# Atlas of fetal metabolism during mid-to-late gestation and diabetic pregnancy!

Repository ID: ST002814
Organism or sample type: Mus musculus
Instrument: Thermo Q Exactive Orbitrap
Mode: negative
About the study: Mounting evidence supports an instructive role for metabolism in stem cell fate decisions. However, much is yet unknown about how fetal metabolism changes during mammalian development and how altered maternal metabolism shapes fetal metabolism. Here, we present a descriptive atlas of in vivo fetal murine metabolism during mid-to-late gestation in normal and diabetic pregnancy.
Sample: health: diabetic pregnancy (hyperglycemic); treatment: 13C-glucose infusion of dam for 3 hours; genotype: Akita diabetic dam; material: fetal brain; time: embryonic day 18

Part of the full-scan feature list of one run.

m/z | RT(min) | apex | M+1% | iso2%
288.8946 | 18.23 | 3.1e4 | - | -
304.8600 | 18.23 | 2.3e4 | - | -
322.8706 | 18.23 | 1.6e4 | - | -
325.1837 | 18.23 | 1.4e4 | - | -
327.9844 | 18.23 | 1.3e4 | - | -
350.8695 | 18.29 | 1.9e4 | - | -
182.8969 | 18.41 | 8.5e4 | - | -
182.9877 | 18.41 | 6.5e4 | - | -
392.8336 | 18.41 | 1.8e4 | - | -
183.0274 | 18.47 | 1.0e5 | - | -
189.9577 | 18.47 | 1.4e4 | - | -
266.9290 | 18.52 | 2.0e4 | - | -
160.9636 | 18.58 | 2.6e4 | - | -
94.9690 | 18.58 | 1.7e4 | - | -
188.9383 | 18.64 | 1.5e5 | - | -
182.9359 | 18.64 | 8.2e4 | - | -
294.9030 | 18.64 | 2.8e4 | - | -
184.9330 | 18.64 | 2.6e4 | - | -
94.9822 | 18.64 | 1.3e4 | - | -
140.9768 | 18.70 | 8.6e4 | - | -
228.9315 | 18.70 | 8.3e4 | - | -
166.9562 | 18.70 | 6.7e4 | - | -
206.9488 | 18.70 | 5.8e4 | - | -
328.8781 | 18.70 | 2.3e4 | - | -
296.8825 | 18.70 | 1.2e4 | - | -
334.8934 | 18.76 | 1.4e4 | - | -
306.8968 | 18.81 | 2.0e4 | - | -
260.9232 | 18.88 | 1.5e4 | - | -
300.9162 | 18.88 | 1.2e4 | - | -
272.9223 | 18.88 | 1.1e4 | - | -
96.9587 | 18.93 | 1.4e4 | - | -
352.8936 | 18.93 | 1.3e4 | - | -
316.8920 | 19.00 | 1.2e4 | - | -
192.9186 | 19.00 | 1.2e4 | - | -
182.9379 | 19.05 | 7.5e4 | - | -
183.0306 | 19.05 | 6.7e4 | - | -
185.0287 | 19.05 | 2.2e4 | - | -
318.8570 | 19.05 | 1.1e4 | - | -
118.9502 | 19.11 | 1.6e4 | - | -
224.9471 | 19.11 | 1.2e4 | - | -
234.9442 | 19.17 | 3.0e4 | - | -
224.9149 | 19.17 | 1.3e4 | - | -
248.9270 | 19.17 | 1.1e4 | - | -
182.9911 | 19.23 | 7.8e4 | - | -
376.8598 | 19.23 | 2.9e4 | - | -
184.9880 | 19.23 | 2.6e4 | - | -
388.8532 | 19.23 | 1.7e4 | - | -
300.9040 | 19.23 | 1.4e4 | - | -
171.9591 | 19.23 | 1.3e4 | - | -
184.9300 | 19.29 | 1.5e4 | - | -
183.0274 | 19.35 | 8.1e4 | - | -
336.8673 | 19.35 | 2.8e4 | - | -
181.9577 | 19.35 | 1.5e4 | - | -
256.9155 | 19.40 | 1.4e4 | - | -
294.9110 | 19.47 | 3.7e4 | - | -
95.0038 | 19.47 | 2.0e4 | - | -
206.9365 | 19.47 | 2.0e4 | - | -
312.9014 | 19.47 | 1.9e4 | - | -
182.8996 | 19.52 | 5.2e4 | - | -
185.0263 | 19.52 | 2.7e4 | - | -
184.8955 | 19.52 | 1.6e4 | - | -
165.9422 | 19.52 | 1.6e4 | - | -
182.9359 | 19.58 | 8.3e4 | - | -
184.9330 | 19.58 | 2.6e4 | - | -
296.8816 | 19.58 | 1.6e4 | - | -
94.9693 | 19.58 | 1.6e4 | - | -
182.9877 | 19.64 | 6.9e4 | - | -
158.9428 | 19.70 | 1.8e4 | - | -
320.8900 | 19.70 | 1.5e4 | - | -
182.9564 | 19.76 | 5.3e4 | - | -
182.8966 | 19.82 | 7.2e4 | - | -
117.0394 | 19.82 | 1.1e4 | - | -
134.9843 | 19.88 | 6.3e4 | - | -
198.9486 | 19.88 | 2.1e4 | - | -
95.0162 | 19.99 | 1.1e4 | - | -
194.9635 | 20.06 | 2.0e4 | - | -
276.9002 | 20.06 | 1.9e4 | - | -
95.0039 | 20.11 | 1.9e4 | - | -
182.9964 | 20.17 | 2.4e4 | - | -
94.9821 | 20.17 | 1.2e4 | - | -
200.9565 | 20.29 | 5.8e4 | - | -
184.8952 | 20.29 | 2.2e4 | - | -
254.9305 | 20.29 | 2.1e4 | - | -
94.9554 | 20.29 | 1.3e4 | - | -
268.9200 | 20.35 | 1.5e4 | - | -
194.9514 | 20.40 | 1.2e5 | - | -
184.9890 | 20.40 | 2.5e4 | - | -
254.9186 | 20.46 | 1.6e5 | - | -
182.8982 | 20.46 | 8.4e4 | - | -
184.8927 | 20.46 | 2.8e4 | - | -
182.9302 | 20.53 | 3.8e4 | - | -
150.9368 | 20.58 | 1.6e4 | - | -
176.9409 | 20.64 | 3.1e4 | - | -
78.9576 | 20.64 | 1.4e4 | - | -
318.8570 | 20.64 | 1.1e4 | - | -
182.9375 | 20.70 | 7.4e4 | - | -
183.0271 | 20.70 | 7.1e4 | - | -
185.0253 | 20.70 | 2.7e4 | - | -
290.0165 | 20.70 | 1.7e4 | - | -
184.9337 | 20.75 | 2.8e4 | - | -
